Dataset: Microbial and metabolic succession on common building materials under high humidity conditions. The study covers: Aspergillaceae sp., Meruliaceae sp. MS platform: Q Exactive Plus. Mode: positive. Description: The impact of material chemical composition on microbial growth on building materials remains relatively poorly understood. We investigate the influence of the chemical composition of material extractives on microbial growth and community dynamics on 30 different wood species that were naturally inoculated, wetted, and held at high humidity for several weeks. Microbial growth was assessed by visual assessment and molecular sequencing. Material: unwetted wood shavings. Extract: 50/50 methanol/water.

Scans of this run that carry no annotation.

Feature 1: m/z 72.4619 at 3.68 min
50-100% | 55.054
15-50% | 53.242,59.178,61.578
0-15% | 51.911

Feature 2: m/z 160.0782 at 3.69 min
50-100% | 113.963
15-50% | 75.026,92.052,97.969,118.032
0-15% | 56.942,72.937,74.042,115.144,115.158,127.979,133.064,136.043,141.959

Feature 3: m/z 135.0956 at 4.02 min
50-100% | 73.065
15-50% | 89.059
0-15% | 68.999,74.068,74.921,89.884,117.091

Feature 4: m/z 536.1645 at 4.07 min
50-100% | 149.045,281.050,299.060
15-50% | 73.047,344.976
0-15% | 75.026,80.933,115.004,167.054,177.086,221.084,282.053,326.962,341.017

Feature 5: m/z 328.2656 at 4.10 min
50-100% | 75.026,98.984
0-15% | 93.036,117.073,137.060,246.861,286.220,304.228

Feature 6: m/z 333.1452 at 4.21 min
50-100% | 259.107,333.143
15-50% | 149.060
0-15% | 104.977,167.070,168.992,244.084,260.110

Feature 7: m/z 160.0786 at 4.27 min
50-100% | 113.964
15-50% | 75.026,92.052,97.969,118.032
0-15% | 56.942,72.937,74.042,127.979,133.065,136.042,141.958

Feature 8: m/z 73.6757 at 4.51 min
50-100% | 69.912,71.060,71.647
15-50% | 64.063,65.584,66.101,66.628,67.696,68.239,68.790,69.346,69.349,70.484,71.643

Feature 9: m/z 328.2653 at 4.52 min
50-100% | 75.026,98.984
15-50% | 117.073,286.220
0-15% | 89.042,93.037,183.819,208.883,237.991,270.864

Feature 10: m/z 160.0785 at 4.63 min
50-100% | 113.963
15-50% | 75.026,92.052,97.969,118.032
0-15% | 56.942,72.937,74.042,127.979,133.065,136.042,141.958

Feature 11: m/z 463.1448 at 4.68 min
50-100% | 73.047,97.028,149.045
15-50% | 151.040,247.061,341.016,359.029
0-15% | 155.070,181.049,201.966,211.264,299.355,342.018,459.157

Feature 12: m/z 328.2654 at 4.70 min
50-100% | 75.026,98.984
15-50% | 98.033,99.949
0-15% | 50.081,62.048,97.098,98.038,99.944,100.926,117.073,203.185,203.842,279.966

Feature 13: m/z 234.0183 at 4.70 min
50-100% | 217.107
15-50% | 155.070,173.081,208.077,214.021,214.044,220.236,220.259
0-15% | 111.044,156.958,170.882,170.897,189.020,226.737

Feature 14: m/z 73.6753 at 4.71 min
50-100% | 71.644
15-50% | 64.560,65.067,65.580,66.096,67.153,67.156,67.691,68.235,68.786,69.344,69.908,70.480,71.058

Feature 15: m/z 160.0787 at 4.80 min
50-100% | 113.964
15-50% | 75.026,92.053,97.969,118.032
0-15% | 56.942,72.937,74.042,127.979,133.065,136.043,141.958

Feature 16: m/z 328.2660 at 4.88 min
50-100% | 75.026,98.984
15-50% | 117.073
0-15% | 89.042,93.036,286.219,304.229

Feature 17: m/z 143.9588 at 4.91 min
50-100% | 84.960
0-15% | 55.054,79.878,81.996,82.000,85.945,86.060,88.895,97.101,103.955,104.009,122.019,126.972,139.171

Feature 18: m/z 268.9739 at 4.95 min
50-100% | 177.091,195.101
0-15% | 57.070,63.921,69.033,73.065,79.945,177.955,178.094,180.063,196.105,244.042

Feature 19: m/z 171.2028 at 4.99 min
50-100% | 130.966,139.039
15-50% | 109.914,111.044
0-15% | 69.070,89.940

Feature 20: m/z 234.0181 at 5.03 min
50-100% | 173.081,217.107
15-50% | 111.044,155.070,189.020
0-15% | 75.026,83.049,100.112,101.060,144.995,163.005,199.097,207.031,218.111

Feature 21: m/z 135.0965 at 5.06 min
50-100% | 73.065
15-50% | 89.059
0-15% | 74.068,118.032

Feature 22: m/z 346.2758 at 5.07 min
50-100% | 75.026,286.219
15-50% | 117.073,304.229
0-15% | 76.953,93.037,242.230,277.028,277.059,286.247,287.222,290.961,290.994,295.842

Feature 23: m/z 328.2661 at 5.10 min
50-100% | 75.026,98.984
15-50% | 117.073
0-15% | 89.041,93.037,241.001,286.220

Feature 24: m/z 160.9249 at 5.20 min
50-100% | 113.964
15-50% | 75.026,84.960,92.052,97.969,115.154,118.032,133.065
0-15% | 56.942,72.937,97.033,137.060,141.958,159.127

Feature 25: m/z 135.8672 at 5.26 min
50-100% | 73.065
15-50% | 89.060
0-15% | 56.942,59.049,74.068,74.953,75.026,118.032

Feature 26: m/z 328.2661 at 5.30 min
50-100% | 75.026,98.984
0-15% | 89.042,93.037,117.073,246.862,258.988,286.218,304.232

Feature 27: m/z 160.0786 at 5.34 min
50-100% | 113.963
15-50% | 75.026,92.052,97.969,118.032
0-15% | 56.942,72.937,74.042,127.979,133.064,136.042,137.059,141.958

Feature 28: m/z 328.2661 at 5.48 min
50-100% | 75.026,98.984
15-50% | 286.220
0-15% | 89.042,93.037,117.073,304.229

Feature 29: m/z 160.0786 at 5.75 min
50-100% | 113.963
15-50% | 75.026,92.052,97.969,118.032
0-15% | 56.942,72.937,115.151,127.979,133.064,136.042,141.958

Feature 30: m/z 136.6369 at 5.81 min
50-100% | 122.036,128.169,131.030,134.000
15-50% | 74.068,104.036,105.074,106.126,113.967,118.032,118.847,120.114,124.047,133.989

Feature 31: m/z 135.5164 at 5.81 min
50-100% | 73.065
15-50% | 89.060
0-15% | 74.068,118.032

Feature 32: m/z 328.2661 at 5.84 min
50-100% | 75.026,98.984
15-50% | 117.073
0-15% | 93.037,151.039,233.037,286.221,304.230

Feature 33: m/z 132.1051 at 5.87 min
50-100% | 72.937,113.964
15-50% | 75.026,115.153,115.964
0-15% | 68.883,70.005,73.065,78.999,87.044,88.004,90.948,91.054,117.959

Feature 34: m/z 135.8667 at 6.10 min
50-100% | 73.065
15-50% | 89.060
0-15% | 74.068,118.032

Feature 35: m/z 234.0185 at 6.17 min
50-100% | 173.081,217.107
15-50% | 111.044,155.070,189.021
0-15% | 75.026,83.049,100.112,116.963,117.971,144.995,163.005,199.096,207.031

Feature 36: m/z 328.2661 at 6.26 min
50-100% | 75.026,98.984
0-15% | 93.037,117.073,286.218,304.231

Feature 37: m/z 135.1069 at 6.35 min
50-100% | 73.065
15-50% | 89.059
0-15% | 67.895,67.899,68.996,74.916,74.920,89.881,118.031

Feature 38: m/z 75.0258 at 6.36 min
50-100% | 73.445
15-50% | 71.645
0-15% | 64.060,66.100,67.694,69.346,69.911,70.479,70.483,71.059,72.235,72.239,72.835,72.839

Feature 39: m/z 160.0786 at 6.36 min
50-100% | 113.963
15-50% | 75.026,92.052,97.969,115.156,118.032
0-15% | 56.942,72.937,92.917,97.032,98.918,118.840,133.065,141.958

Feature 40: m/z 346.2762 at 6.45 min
50-100% | 75.026,286.218
15-50% | 117.073,290.992,304.230
0-15% | 76.957,93.036,115.850,268.291,277.038,287.222,290.958,295.864,299.132

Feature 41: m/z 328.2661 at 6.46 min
50-100% | 75.026,98.984
15-50% | 286.219
0-15% | 89.042,93.036,117.073,174.992,246.863

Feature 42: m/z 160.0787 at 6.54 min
50-100% | 113.964
15-50% | 75.026,92.052,97.969,118.032
0-15% | 56.942,72.937,74.042,115.153,127.979,133.064,136.042,141.959

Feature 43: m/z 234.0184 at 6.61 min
50-100% | 173.081,217.107
15-50% | 111.044,155.070,189.021
0-15% | 75.026,83.049,100.112,113.963,131.950,144.994,163.005,199.096,207.031

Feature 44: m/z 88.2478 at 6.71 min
50-100% | 61.029
15-50% | 56.965,70.065,72.044

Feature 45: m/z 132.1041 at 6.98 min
50-100% | 72.937,113.963
15-50% | 75.026,88.004,115.150,115.964
0-15% | 70.005,73.065,76.057,78.999,79.996,89.002,105.069,117.959

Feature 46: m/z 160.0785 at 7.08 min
50-100% | 113.964,118.032
15-50% | 75.026,92.052,97.969
0-15% | 56.942,72.937,74.042,93.036,127.979,133.065,136.042,141.958,160.078

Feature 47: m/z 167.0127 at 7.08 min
50-100% | 84.959
15-50% | 73.065
0-15% | 59.049,79.879,81.999,88.083,108.961,111.020,124.956,125.059,126.972,142.967,149.023,149.060

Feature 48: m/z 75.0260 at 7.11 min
50-100% | 72.839,73.447
15-50% | 67.693,68.237,68.788,69.345,69.909,70.480,71.058,71.643,72.238,72.834,73.442
0-15% | 71.061

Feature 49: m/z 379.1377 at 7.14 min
50-100% | 133.028
15-50% | 125.060,137.059,165.055,183.065
0-15% | 86.096,100.112,151.039,157.083,184.068,219.076,319.117

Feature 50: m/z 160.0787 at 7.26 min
50-100% | 75.026,92.052,113.964,118.032
15-50% | 97.969,136.042
0-15% | 56.942,72.937,74.042,93.036,114.091,127.979,133.064,141.958

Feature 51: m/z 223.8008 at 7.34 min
50-100% | 149.023
15-50% | 141.958,177.054
0-15% | 73.065,97.969,113.964,137.964,150.026,182.962

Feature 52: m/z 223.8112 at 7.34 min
50-100% | 149.023
0-15% | 73.065,97.969,113.964,137.964,141.958,150.026,177.054,182.961

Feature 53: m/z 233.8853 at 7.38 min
50-100% | 217.107
15-50% | 155.070,173.081
0-15% | 75.026,100.112,111.044,163.005,175.977,189.020,199.096,207.032

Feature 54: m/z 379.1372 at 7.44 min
50-100% | 133.028
15-50% | 125.059,137.059,165.054,183.065
0-15% | 100.112,157.084,219.077,253.086

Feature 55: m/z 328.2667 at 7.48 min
50-100% | 75.026,98.984
15-50% | 98.032,99.949
0-15% | 98.038,99.944,117.073,147.823,177.932,195.233,209.194,234.834,241.992,274.109

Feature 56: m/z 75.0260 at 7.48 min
50-100% | 54.926,58.029,63.993,75.026

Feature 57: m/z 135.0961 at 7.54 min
50-100% | 73.065
15-50% | 89.060
0-15% | 67.895,68.995,74.920,89.883,118.032

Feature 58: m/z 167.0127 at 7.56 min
50-100% | 84.960,149.023
15-50% | 73.065
0-15% | 59.049,105.963,107.049,108.961,111.020,124.956,126.972,135.044,142.967,149.096,153.055

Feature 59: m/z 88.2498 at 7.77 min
50-100% | 61.029,70.065
15-50% | 72.044
0-15% | 56.965

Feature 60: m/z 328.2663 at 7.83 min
50-100% | 75.026,98.984
15-50% | 117.073,286.219
0-15% | 93.037,151.039,246.861,304.230

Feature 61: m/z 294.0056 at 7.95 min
50-100% | 157.049
15-50% | 115.039,129.018
0-15% | 137.059,151.040

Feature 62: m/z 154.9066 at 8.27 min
50-100% | 94.037,113.964,126.063
15-50% | 65.039,66.042,72.937,93.033,112.047,125.060
0-15% | 67.054,95.085,109.101,111.045,127.065

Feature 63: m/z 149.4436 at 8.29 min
50-100% | 59.049,73.065
15-50% | 121.028,143.861
0-15% | 59.941,67.898,74.918,127.067,132.004,135.840,138.960,138.970

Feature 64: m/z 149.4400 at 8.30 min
50-100% | 73.065
15-50% | 59.049
0-15% | 59.940,67.898,74.068,105.033,121.028,122.991,129.888,132.003,135.838,143.859

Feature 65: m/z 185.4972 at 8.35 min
50-100% | 153.054
15-50% | 125.059,154.062,170.057
0-15% | 84.960,99.969,117.979,143.063,167.099

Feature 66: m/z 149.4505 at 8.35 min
50-100% | 59.049,73.065
15-50% | 121.028
0-15% | 74.068,87.044,93.033,96.033,104.008,105.033,122.019,132.004

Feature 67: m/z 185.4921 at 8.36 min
50-100% | 153.054
15-50% | 125.059,154.062,170.057
0-15% | 84.960,95.049,99.969,145.952,145.964,152.141,153.975,154.910,156.799,167.100

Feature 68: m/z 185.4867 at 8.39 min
50-100% | 153.054
15-50% | 125.059,154.062,170.057
0-15% | 84.960,95.049,99.969,107.086,117.980,125.049,125.986,143.064,157.075,167.099

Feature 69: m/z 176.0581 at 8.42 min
50-100% | 149.023
0-15% | 96.961,106.992,117.935,120.081,128.951

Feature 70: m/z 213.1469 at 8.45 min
50-100% | 84.959,107.049,133.016,135.116,138.025,138.922,142.162,151.039,155.070,167.070,173.004,179.824,202.186,213.147

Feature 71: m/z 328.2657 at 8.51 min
50-100% | 75.026,98.984
15-50% | 117.073,137.059,162.067,297.075
0-15% | 93.036,133.065,151.039,161.059,181.049,277.087,286.219,304.230

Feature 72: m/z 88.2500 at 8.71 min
50-100% | 61.029,70.065,72.044
0-15% | 63.927

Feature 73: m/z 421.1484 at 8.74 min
50-100% | 249.112
15-50% | 167.070
0-15% | 75.026,137.060,149.060,151.039,181.050,187.076,191.071,207.066,231.101,250.115,283.096,286.120

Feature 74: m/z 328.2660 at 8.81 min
50-100% | 75.026,98.984,311.091
15-50% | 137.060,279.065,296.069
0-15% | 117.073,151.039,162.067,175.075,251.069,277.084,283.096,286.219

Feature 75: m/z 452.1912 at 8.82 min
50-100% | 316.130
15-50% | 167.070
0-15% | 137.060,151.075,181.049,317.133,345.132

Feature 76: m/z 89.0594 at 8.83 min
50-100% | 61.029,70.065,72.044
15-50% | 72.081,89.059

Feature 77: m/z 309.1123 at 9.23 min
50-100% | 281.117,290.211,297.963,303.018,303.047
15-50% | 69.973,71.964,92.986,212.834

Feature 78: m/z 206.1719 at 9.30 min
50-100% | 73.065,133.023,142.028
15-50% | 147.044,149.023,151.033,151.076,176.083,179.070,189.054
0-15% | 119.049,124.017,149.034,192.041

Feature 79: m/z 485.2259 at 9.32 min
50-100% | 137.059,311.129
15-50% | 175.076,279.101
0-15% | 133.992,161.060,177.055,187.075,205.222,240.297,323.129,354.395,427.684,436.403

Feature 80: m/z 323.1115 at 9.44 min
50-100% | 177.054
15-50% | 145.029
0-15% | 51.403,52.169,63.764,70.530,71.447,110.426,113.569,137.612,149.869,169.403

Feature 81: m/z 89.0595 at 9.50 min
50-100% | 61.028,72.044
15-50% | 57.943,70.065

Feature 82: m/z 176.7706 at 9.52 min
50-100% | 145.028,149.023
0-15% | 89.038,117.033,120.081,149.060

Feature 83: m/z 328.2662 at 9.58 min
50-100% | 75.026,98.984
15-50% | 98.037,99.945,137.060
0-15% | 71.969,97.100,117.072,168.918,218.013,241.823,256.928,265.312,282.708

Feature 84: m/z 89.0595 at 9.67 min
50-100% | 72.044
15-50% | 61.029,70.065,89.059

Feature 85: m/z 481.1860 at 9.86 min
50-100% | 137.059
15-50% | 133.995,151.039,176.083,181.049,205.775,248.764,273.288,285.110
0-15% | 124.046,173.840,177.090,224.104,282.281

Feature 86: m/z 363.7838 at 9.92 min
50-100% | 181.049
15-50% | 167.070,181.085
0-15% | 137.060,151.039,177.055,182.053

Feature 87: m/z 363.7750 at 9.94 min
50-100% | 181.049
15-50% | 167.070,181.085
0-15% | 137.060,151.039,177.054,182.052

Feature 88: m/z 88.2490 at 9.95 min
50-100% | 70.065
15-50% | 61.028,72.044

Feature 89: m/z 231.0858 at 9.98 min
50-100% | 145.065,215.070
15-50% | 187.076,209.075,212.035,217.107,218.170
0-15% | 162.067,173.081,192.145,195.143,212.054,218.152,220.252

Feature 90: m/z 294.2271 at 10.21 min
50-100% | 171.137
15-50% | 168.982
0-15% | 57.070,157.049,164.808,166.859,166.875,168.996,172.141,177.839,177.859,180.182,184.982

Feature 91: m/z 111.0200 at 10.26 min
50-100% | 69.070,72.937,87.004,93.070
15-50% | 58.932,63.076,68.993,71.061,77.999,78.999
